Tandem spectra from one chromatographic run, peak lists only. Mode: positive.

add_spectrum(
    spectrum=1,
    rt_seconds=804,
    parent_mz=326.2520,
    msms=[(111.121, 363), (135.119, 333), (186.134, 515), (233.038, 999), (241.097, 394), (281.129, 424), (284.228, 424), (285.107, 530), (286.117, 984), (297.155, 363)]
)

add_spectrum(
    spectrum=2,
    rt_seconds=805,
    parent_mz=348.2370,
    msms=[(111.089, 509), (135.049, 235), (149.138, 294), (157.061, 255), (195.147, 235), (235.133, 372), (305.174, 264), (310.258, 235), (332.180, 245), (348.235, 999)]
)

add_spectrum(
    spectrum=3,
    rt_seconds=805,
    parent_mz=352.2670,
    msms=[(109.067, 757), (185.130, 999), (187.115, 666), (193.008, 757), (265.138, 848), (265.173, 727), (279.098, 696), (282.214, 727), (345.781, 969), (352.264, 727)]
)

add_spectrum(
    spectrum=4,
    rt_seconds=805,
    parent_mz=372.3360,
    msms=[(113.097, 729), (118.072, 621), (145.106, 702), (147.120, 702), (157.098, 540), (158.106, 513), (221.139, 513), (273.107, 999), (356.347, 945), (372.339, 838)]
)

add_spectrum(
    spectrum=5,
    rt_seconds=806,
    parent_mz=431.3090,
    msms=[(57.070, 999), (95.089, 853), (155.058, 581), (175.065, 636), (217.101, 545), (217.112, 835), (259.140, 563), (287.121, 744), (287.286, 781), (289.180, 599)]
)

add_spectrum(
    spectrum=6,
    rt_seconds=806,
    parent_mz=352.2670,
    msms=[(155.115, 483), (166.097, 267), (226.177, 257), (227.185, 349), (238.243, 370), (239.180, 257), (279.043, 627), (295.239, 288), (334.213, 298), (352.264, 999)]
)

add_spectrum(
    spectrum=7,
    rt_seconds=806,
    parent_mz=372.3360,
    msms=[(111.029, 579), (119.082, 579), (162.151, 868), (206.195, 579), (244.204, 500), (291.835, 999), (297.106, 552), (355.326, 868), (359.267, 684), (367.239, 526)]
)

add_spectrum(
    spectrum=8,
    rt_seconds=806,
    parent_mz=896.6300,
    msms=[(158.995, 65), (203.164, 106), (313.267, 104), (342.178, 130), (369.267, 352), (384.295, 78), (387.279, 999), (388.276, 151), (812.615, 58), (896.620, 183)]
)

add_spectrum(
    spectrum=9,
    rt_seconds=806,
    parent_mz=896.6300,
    msms=[(111.048, 45), (223.201, 43), (331.285, 118), (369.268, 301), (369.284, 58), (387.276, 999), (388.278, 283), (388.297, 431), (549.478, 45), (681.550, 90)]
)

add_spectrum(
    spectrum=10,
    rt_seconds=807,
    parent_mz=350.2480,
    msms=[(72.082, 549), (80.030, 627), (120.078, 999), (131.086, 490), (135.118, 490), (165.051, 803), (167.082, 607), (280.179, 686), (287.069, 705), (307.233, 529)]
)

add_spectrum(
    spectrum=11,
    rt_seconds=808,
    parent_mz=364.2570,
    msms=[(123.123, 629), (149.066, 444), (219.106, 999), (251.173, 721), (277.107, 629), (281.218, 444), (289.144, 444), (309.266, 555), (320.250, 832), (333.178, 463)]
)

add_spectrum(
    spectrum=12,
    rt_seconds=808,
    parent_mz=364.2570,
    msms=[(95.080, 600), (98.071, 685), (161.093, 571), (165.045, 571), (207.068, 685), (221.116, 799), (223.022, 999), (227.186, 571), (277.090, 685), (322.260, 856)]
)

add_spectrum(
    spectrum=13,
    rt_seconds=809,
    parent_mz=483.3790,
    msms=[(157.022, 338), (281.171, 178), (283.297, 143), (383.333, 241), (422.720, 149), (439.294, 143), (442.295, 360), (442.311, 999), (442.327, 361), (456.370, 178)]
)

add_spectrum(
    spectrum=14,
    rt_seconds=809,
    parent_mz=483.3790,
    msms=[(74.102, 327), (133.087, 143), (135.089, 161), (135.106, 333), (150.134, 195), (193.125, 310), (257.769, 258), (442.310, 999), (443.305, 413), (483.383, 411)]
)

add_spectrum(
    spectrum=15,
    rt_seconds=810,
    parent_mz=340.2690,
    msms=[(87.100, 353), (113.061, 372), (143.125, 353), (169.096, 372), (200.104, 470), (212.154, 999), (225.074, 744), (257.211, 646), (274.093, 705), (281.035, 372)]
)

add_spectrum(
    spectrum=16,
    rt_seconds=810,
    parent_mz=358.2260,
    msms=[(59.997, 999), (122.102, 647), (173.147, 666), (211.962, 548), (231.202, 509), (260.206, 706), (274.216, 470), (305.202, 842), (315.201, 470), (343.146, 470)]
)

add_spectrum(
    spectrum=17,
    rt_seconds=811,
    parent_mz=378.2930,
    msms=[(134.061, 527), (150.958, 722), (169.104, 583), (237.079, 666), (276.188, 555), (277.159, 555), (285.263, 833), (320.231, 999), (341.306, 916), (349.181, 583)]
)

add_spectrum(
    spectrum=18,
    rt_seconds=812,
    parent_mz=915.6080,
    msms=[(219.126, 61), (427.233, 87), (601.405, 78), (613.354, 113), (821.478, 70), (831.545, 61), (866.573, 75), (883.599, 75), (898.520, 61), (915.607, 999)]
)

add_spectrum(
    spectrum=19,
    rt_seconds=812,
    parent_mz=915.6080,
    msms=[(238.040, 51), (315.697, 108), (552.241, 57), (592.416, 60), (595.431, 51), (615.495, 57), (628.286, 145), (713.148, 51), (881.601, 57), (915.604, 999)]
)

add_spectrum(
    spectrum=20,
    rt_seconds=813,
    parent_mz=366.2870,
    msms=[(97.111, 342), (163.055, 187), (163.112, 196), (263.134, 204), (263.162, 196), (280.122, 244), (308.302, 204), (339.176, 196), (348.024, 277), (366.284, 999)]
)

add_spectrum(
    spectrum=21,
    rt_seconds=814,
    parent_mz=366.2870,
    msms=[(61.048, 999), (69.072, 500), (107.051, 687), (119.088, 687), (185.138, 916), (186.141, 749), (265.146, 583), (269.230, 520), (285.303, 541), (324.977, 895)]
)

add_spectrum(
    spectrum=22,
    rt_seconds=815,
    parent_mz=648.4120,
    msms=[(81.070, 482), (101.095, 357), (205.119, 428), (351.249, 375), (374.223, 357), (393.326, 714), (464.330, 428), (493.251, 999), (631.319, 446), (648.420, 392)]
)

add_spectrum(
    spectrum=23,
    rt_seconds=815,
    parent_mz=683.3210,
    msms=[(100.111, 53), (281.220, 69), (281.236, 102), (317.210, 67), (402.122, 999), (402.153, 60), (403.117, 268), (404.112, 44), (569.264, 118), (571.210, 137)]
)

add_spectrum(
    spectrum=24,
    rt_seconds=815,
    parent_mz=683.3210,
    msms=[(101.102, 120), (210.122, 138), (210.132, 270), (329.159, 85), (367.120, 91), (402.122, 999), (403.130, 165), (458.310, 111), (563.521, 91), (571.197, 114)]
)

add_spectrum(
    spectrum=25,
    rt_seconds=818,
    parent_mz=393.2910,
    msms=[(89.065, 351), (95.087, 486), (116.055, 324), (124.091, 486), (172.076, 365), (177.174, 310), (215.067, 310), (225.129, 797), (245.232, 365), (312.331, 999)]
)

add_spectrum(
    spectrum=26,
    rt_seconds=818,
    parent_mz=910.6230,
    msms=[(225.223, 68), (228.222, 171), (321.251, 115), (327.130, 70), (327.290, 73), (356.293, 70), (369.257, 306), (387.278, 999), (388.286, 128), (910.630, 621)]
)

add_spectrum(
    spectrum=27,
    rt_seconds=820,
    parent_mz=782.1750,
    msms=[(115.084, 638), (211.145, 266), (233.175, 999), (283.051, 234), (301.175, 478), (336.288, 255), (418.242, 266), (594.544, 319), (606.264, 255), (717.591, 276)]
)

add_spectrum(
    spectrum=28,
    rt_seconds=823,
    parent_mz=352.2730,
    msms=[(103.075, 488), (133.070, 674), (145.102, 859), (158.112, 999), (238.131, 558), (249.117, 767), (266.190, 697), (279.093, 627), (322.254, 558), (325.195, 650)]
)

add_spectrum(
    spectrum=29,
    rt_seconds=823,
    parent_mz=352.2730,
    msms=[(74.095, 918), (84.928, 714), (145.091, 999), (161.082, 408), (182.106, 489), (221.113, 449), (265.144, 428), (266.134, 408), (279.087, 632), (310.151, 489)]
)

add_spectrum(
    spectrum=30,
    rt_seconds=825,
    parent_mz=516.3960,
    msms=[(95.098, 312), (105.032, 219), (127.117, 532), (203.173, 211), (327.263, 242), (355.271, 312), (355.286, 999), (356.294, 351), (357.299, 226), (516.388, 250)]
)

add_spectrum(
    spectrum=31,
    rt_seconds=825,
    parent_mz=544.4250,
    msms=[(151.116, 562), (220.130, 593), (279.090, 593), (321.150, 656), (346.253, 999), (371.273, 562), (435.940, 781), (499.431, 843), (504.393, 656)]
)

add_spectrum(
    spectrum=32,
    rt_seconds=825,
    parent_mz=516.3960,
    msms=[(97.067, 244), (121.107, 183), (127.113, 482), (155.151, 266), (232.137, 220), (248.169, 183), (327.262, 999), (355.289, 732), (356.293, 317), (434.988, 403)]
)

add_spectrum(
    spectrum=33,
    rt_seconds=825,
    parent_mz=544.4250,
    msms=[(132.085, 633), (221.147, 733), (231.117, 666), (268.132, 832), (297.280, 832), (317.191, 899), (346.257, 866), (457.210, 999), (499.906, 832), (501.368, 633)]
)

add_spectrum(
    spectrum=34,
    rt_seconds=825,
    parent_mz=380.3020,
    msms=[(95.079, 403), (133.082, 283), (172.086, 328), (229.161, 313), (253.101, 328), (307.222, 477), (312.227, 626), (321.217, 298), (362.167, 999), (380.300, 545)]
)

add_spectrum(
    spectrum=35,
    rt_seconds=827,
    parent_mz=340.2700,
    msms=[(109.106, 605), (149.054, 757), (170.152, 605), (199.113, 787), (226.165, 999), (253.087, 787), (281.048, 605), (288.066, 636), (333.906, 605), (334.980, 757)]
)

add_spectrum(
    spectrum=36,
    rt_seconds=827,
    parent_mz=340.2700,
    msms=[(93.065, 599), (105.063, 999), (115.060, 766), (129.065, 799), (146.978, 599), (149.056, 599), (207.103, 699), (213.155, 999), (279.164, 799), (298.280, 599)]
)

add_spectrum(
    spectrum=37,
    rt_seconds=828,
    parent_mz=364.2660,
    msms=[(121.103, 397), (159.120, 344), (205.207, 558), (213.119, 430), (221.080, 279), (249.103, 312), (335.791, 258), (337.195, 451), (347.094, 269), (364.269, 999)]
)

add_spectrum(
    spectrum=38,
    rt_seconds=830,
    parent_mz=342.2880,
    msms=[(137.134, 582), (159.045, 582), (159.062, 694), (159.070, 500), (240.173, 694), (261.155, 527), (289.149, 527), (298.174, 500), (301.076, 999), (337.835, 582)]
)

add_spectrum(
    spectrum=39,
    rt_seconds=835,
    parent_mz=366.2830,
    msms=[(95.085, 536), (116.055, 926), (165.061, 585), (178.165, 585), (205.197, 585), (284.100, 658), (285.092, 560), (306.173, 585), (337.166, 682), (366.283, 999)]
)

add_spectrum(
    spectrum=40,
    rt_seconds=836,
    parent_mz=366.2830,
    msms=[(187.156, 999), (199.005, 381), (220.112, 381), (223.234, 436), (237.145, 418), (251.119, 509), (296.249, 454), (321.156, 363), (326.333, 363), (348.326, 472)]
)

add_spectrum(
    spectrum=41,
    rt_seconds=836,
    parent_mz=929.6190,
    msms=[(418.283, 36), (443.654, 41), (507.331, 34), (509.397, 33), (555.454, 36), (681.449, 43), (780.465, 64), (834.093, 36), (884.912, 70), (929.621, 999)]
)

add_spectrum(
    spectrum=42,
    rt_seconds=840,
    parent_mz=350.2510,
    msms=[(81.071, 396), (93.031, 434), (123.123, 566), (159.083, 471), (185.063, 452), (249.105, 471), (263.161, 509), (291.238, 999), (325.685, 698), (328.020, 396)]
)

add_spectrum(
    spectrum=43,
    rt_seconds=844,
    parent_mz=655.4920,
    msms=[(133.105, 769), (151.085, 269), (194.034, 462), (280.134, 397), (337.242, 397), (373.165, 282), (467.311, 256), (574.496, 256), (611.258, 269), (655.483, 999)]
)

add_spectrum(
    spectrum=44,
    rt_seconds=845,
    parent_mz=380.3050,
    msms=[(102.130, 383), (209.118, 404), (235.104, 659), (255.209, 425), (281.151, 999), (282.219, 404), (293.146, 404), (295.122, 617), (307.115, 383), (321.126, 510)]
)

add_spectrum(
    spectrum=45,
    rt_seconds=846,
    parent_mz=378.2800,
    msms=[(123.082, 585), (142.937, 706), (148.084, 512), (171.121, 585), (220.107, 682), (225.006, 585), (240.060, 536), (267.221, 804), (279.091, 999), (308.301, 560)]
)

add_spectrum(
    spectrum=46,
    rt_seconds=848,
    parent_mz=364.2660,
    msms=[(122.036, 618), (149.054, 539), (178.097, 237), (191.066, 250), (261.119, 250), (265.176, 237), (291.209, 447), (319.145, 263), (319.168, 276), (347.104, 999)]
)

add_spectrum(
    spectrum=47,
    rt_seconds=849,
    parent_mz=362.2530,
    msms=[(135.084, 959), (177.083, 719), (191.094, 719), (251.055, 839), (320.063, 999)]
)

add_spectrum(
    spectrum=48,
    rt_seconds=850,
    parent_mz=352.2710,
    msms=[(91.059, 193), (95.095, 321), (107.099, 193), (149.052, 165), (250.116, 238), (258.226, 312), (264.182, 165), (265.181, 220), (279.091, 999), (293.168, 211)]
)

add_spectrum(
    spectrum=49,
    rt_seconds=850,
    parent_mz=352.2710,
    msms=[(83.087, 509), (165.098, 500), (207.096, 186), (279.092, 999), (279.113, 522), (280.106, 402), (282.226, 216), (307.089, 196), (325.212, 206), (335.250, 274)]
)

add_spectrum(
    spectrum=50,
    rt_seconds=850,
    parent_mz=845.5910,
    msms=[(345.204, 792), (461.395, 620), (700.449, 654), (708.494, 999), (761.545, 689), (785.582, 964), (806.541, 930)]
)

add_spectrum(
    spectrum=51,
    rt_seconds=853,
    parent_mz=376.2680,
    msms=[(139.038, 696), (165.163, 636), (251.142, 696), (255.157, 999), (262.255, 666), (272.116, 605), (293.187, 817), (307.114, 666), (331.298, 636), (349.203, 908)]
)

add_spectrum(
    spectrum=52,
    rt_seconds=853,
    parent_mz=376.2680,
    msms=[(209.083, 500), (252.159, 555), (281.251, 999), (331.171, 666)]
)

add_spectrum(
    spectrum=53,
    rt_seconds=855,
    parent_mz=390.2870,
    msms=[(107.076, 287), (181.097, 315), (234.165, 287), (348.242, 258), (390.293, 999)]
)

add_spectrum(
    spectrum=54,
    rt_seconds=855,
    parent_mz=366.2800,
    msms=[(85.036, 999), (93.032, 223), (149.061, 233), (179.108, 233), (221.065, 301), (324.972, 348), (324.988, 301), (325.005, 757), (325.189, 213), (325.992, 815)]
)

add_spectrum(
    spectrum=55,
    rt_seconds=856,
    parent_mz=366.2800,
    msms=[(108.021, 191), (137.062, 391), (163.155, 200), (285.101, 200), (321.843, 209), (324.993, 999), (325.994, 258), (326.968, 209), (326.996, 236), (366.279, 236)]
)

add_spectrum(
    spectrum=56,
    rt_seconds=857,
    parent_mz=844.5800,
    msms=[(286.268, 62), (507.385, 59), (679.989, 54), (743.953, 89), (749.526, 51), (799.826, 51), (801.822, 154), (804.955, 51), (844.587, 999)]
)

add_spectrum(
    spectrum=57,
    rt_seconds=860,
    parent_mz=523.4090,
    msms=[(53.039, 487), (95.087, 633), (133.093, 633), (177.108, 633), (245.125, 463), (252.100, 512), (441.797, 463), (483.406, 633), (485.359, 487), (496.331, 999)]
)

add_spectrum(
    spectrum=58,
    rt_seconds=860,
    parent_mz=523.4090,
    msms=[(107.974, 190), (177.110, 165), (269.082, 149), (379.042, 198), (422.225, 157), (482.924, 215), (484.401, 190), (523.410, 999)]
)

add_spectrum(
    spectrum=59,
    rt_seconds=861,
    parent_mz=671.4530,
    msms=[(87.042, 148), (177.112, 400), (239.143, 170), (291.124, 178), (337.260, 207), (385.234, 148), (553.859, 289), (630.512, 170), (641.438, 237), (671.454, 999)]
)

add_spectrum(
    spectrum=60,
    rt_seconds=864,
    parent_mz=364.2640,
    msms=[(79.055, 358), (160.998, 358), (237.115, 373), (243.097, 358), (262.188, 402), (263.128, 999), (293.141, 626), (305.133, 358), (347.199, 328), (364.265, 478)]
)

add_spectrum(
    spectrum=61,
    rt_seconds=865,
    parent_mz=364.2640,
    msms=[(149.058, 785), (179.100, 892), (205.083, 750), (219.160, 856), (235.103, 750), (242.189, 856), (249.148, 999), (277.111, 856), (278.191, 678), (305.173, 785)]
)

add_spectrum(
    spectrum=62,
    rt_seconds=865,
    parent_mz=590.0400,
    msms=[(291.226, 110), (332.232, 115), (348.699, 110), (477.212, 104), (518.866, 110), (543.477, 173), (590.047, 999)]
)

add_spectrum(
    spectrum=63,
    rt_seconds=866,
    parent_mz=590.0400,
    msms=[(195.119, 928), (433.223, 642), (505.393, 678), (529.433, 928), (568.403, 999)]
)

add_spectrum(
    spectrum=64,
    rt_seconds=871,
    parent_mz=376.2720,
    msms=[(177.097, 375), (187.110, 350), (215.089, 999), (216.083, 275), (219.122, 350), (283.098, 300), (317.138, 275), (318.203, 350)]
)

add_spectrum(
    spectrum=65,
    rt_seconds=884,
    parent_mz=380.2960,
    msms=[(201.106, 559), (213.008, 639), (267.856, 559), (275.128, 440), (279.161, 679), (322.934, 480), (337.170, 539), (339.238, 999), (340.352, 420), (367.179, 400)]
)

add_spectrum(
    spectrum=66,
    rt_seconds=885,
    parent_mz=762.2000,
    msms=[(283.047, 733), (284.061, 607), (296.113, 683), (320.245, 999), (342.025, 657), (345.352, 367), (372.106, 341), (432.092, 477), (505.098, 372), (505.118, 435)]
)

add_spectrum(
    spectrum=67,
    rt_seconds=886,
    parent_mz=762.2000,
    msms=[(223.074, 959), (224.098, 611), (281.051, 468), (283.051, 631), (358.095, 563), (431.087, 999), (432.107, 623), (467.335, 875), (507.108, 516), (716.501, 587)]
)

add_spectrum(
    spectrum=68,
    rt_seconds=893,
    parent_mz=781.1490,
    msms=[(249.161, 59), (284.309, 54), (375.883, 56), (387.232, 56), (514.138, 113), (548.447, 54), (628.752, 73), (739.648, 42), (764.436, 47), (781.149, 999)]
)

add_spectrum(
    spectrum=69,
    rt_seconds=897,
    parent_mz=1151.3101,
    msms=[(430.074, 415), (447.120, 999), (447.141, 323), (449.118, 354), (615.412, 277), (726.232, 338), (1083.893, 277)]
)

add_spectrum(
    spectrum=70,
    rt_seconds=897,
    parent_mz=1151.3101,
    msms=[(283.052, 999), (373.107, 679), (375.105, 413), (447.134, 379), (722.130, 758), (746.866, 413), (762.063, 448), (961.759, 448), (1029.949, 362), (1083.774, 396)]
)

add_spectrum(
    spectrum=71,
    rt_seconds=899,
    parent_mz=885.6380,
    msms=[(301.153, 107), (469.242, 86), (506.077, 53), (564.122, 62), (587.135, 62), (623.395, 101), (716.455, 104), (823.437, 62), (858.261, 62), (885.648, 999)]
)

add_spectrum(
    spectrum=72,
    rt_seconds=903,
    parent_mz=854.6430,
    msms=[(246.121, 110), (279.274, 187), (337.241, 198), (351.210, 252), (534.022, 132), (680.498, 132), (718.967, 143), (809.608, 181), (854.635, 999)]
)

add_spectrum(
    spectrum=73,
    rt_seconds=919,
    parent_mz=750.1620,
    msms=[(283.252, 151), (369.379, 277), (543.510, 201), (582.384, 168), (624.951, 176), (651.383, 159), (661.439, 168), (750.169, 999)]
)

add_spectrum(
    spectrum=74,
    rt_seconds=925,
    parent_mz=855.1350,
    msms=[(319.130, 56), (339.964, 63), (373.096, 44), (449.106, 102), (767.466, 148), (772.934, 48), (837.710, 80), (855.143, 999)]
)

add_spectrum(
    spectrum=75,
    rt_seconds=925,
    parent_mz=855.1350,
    msms=[(97.072, 127), (579.169, 70), (604.340, 63), (629.514, 70), (772.835, 67), (787.101, 63), (855.129, 999)]
)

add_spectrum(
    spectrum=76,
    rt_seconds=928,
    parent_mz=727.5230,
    msms=[(133.987, 47), (258.983, 43), (447.919, 76), (645.298, 39), (645.911, 74), (685.443, 63), (686.441, 999), (687.443, 216), (687.462, 91), (692.514, 34)]
)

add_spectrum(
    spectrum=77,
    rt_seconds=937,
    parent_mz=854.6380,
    msms=[(385.314, 120), (424.970, 147), (458.407, 108), (464.305, 108), (609.831, 93), (685.459, 147), (702.974, 70), (816.606, 77), (834.802, 70), (854.630, 999)]
)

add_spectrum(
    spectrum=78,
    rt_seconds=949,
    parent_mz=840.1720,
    msms=[(267.187, 154), (277.184, 76), (358.091, 53), (484.294, 78), (714.942, 64), (758.931, 50), (800.997, 62), (840.181, 999)]
)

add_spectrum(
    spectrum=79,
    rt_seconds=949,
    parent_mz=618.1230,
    msms=[(189.059, 204), (253.046, 227), (255.226, 431), (283.274, 533), (359.058, 227), (361.062, 204), (361.074, 365), (440.964, 511), (484.776, 238), (553.167, 999)]
)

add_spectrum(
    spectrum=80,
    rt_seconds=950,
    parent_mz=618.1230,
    msms=[(255.195, 224), (255.245, 224), (259.134, 224), (270.999, 514), (283.275, 999), (292.058, 196), (345.166, 290), (433.373, 187), (532.516, 261), (577.529, 205)]
)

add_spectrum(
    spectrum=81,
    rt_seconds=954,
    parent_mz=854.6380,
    msms=[(291.094, 28), (331.079, 25), (533.057, 29), (619.988, 25), (838.534, 25), (844.076, 25), (854.643, 999)]
)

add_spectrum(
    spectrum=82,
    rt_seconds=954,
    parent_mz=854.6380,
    msms=[(145.095, 49), (444.136, 70), (577.522, 49), (725.061, 62), (786.179, 86), (854.638, 999)]
)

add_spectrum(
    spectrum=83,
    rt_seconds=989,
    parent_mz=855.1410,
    msms=[(269.970, 70), (311.014, 89), (335.071, 51), (338.707, 53), (393.009, 68), (539.338, 130), (566.918, 72), (635.113, 51), (833.211, 80), (855.138, 999)]
)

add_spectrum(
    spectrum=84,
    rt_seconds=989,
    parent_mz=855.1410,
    msms=[(218.923, 37), (226.948, 34), (300.977, 68), (546.022, 34), (583.889, 114), (653.104, 41), (744.312, 52), (747.176, 35), (815.060, 72), (855.141, 999)]
)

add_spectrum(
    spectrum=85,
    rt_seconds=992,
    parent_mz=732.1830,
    msms=[(226.971, 110), (256.964, 58), (325.022, 52), (431.295, 75), (515.004, 66), (682.413, 69), (718.253, 98), (718.947, 58), (732.192, 999)]
)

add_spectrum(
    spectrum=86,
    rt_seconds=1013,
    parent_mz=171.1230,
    msms=[(71.928, 409), (71.932, 870), (72.940, 643), (88.977, 57), (88.982, 235), (88.989, 119), (89.910, 58), (89.941, 999), (89.986, 73), (112.956, 556)]
)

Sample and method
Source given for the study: cover crops
Preparation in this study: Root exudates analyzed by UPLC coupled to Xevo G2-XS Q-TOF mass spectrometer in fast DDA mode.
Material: root exudate
Data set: CoverCrop RootExudates LCMS/MS DDA
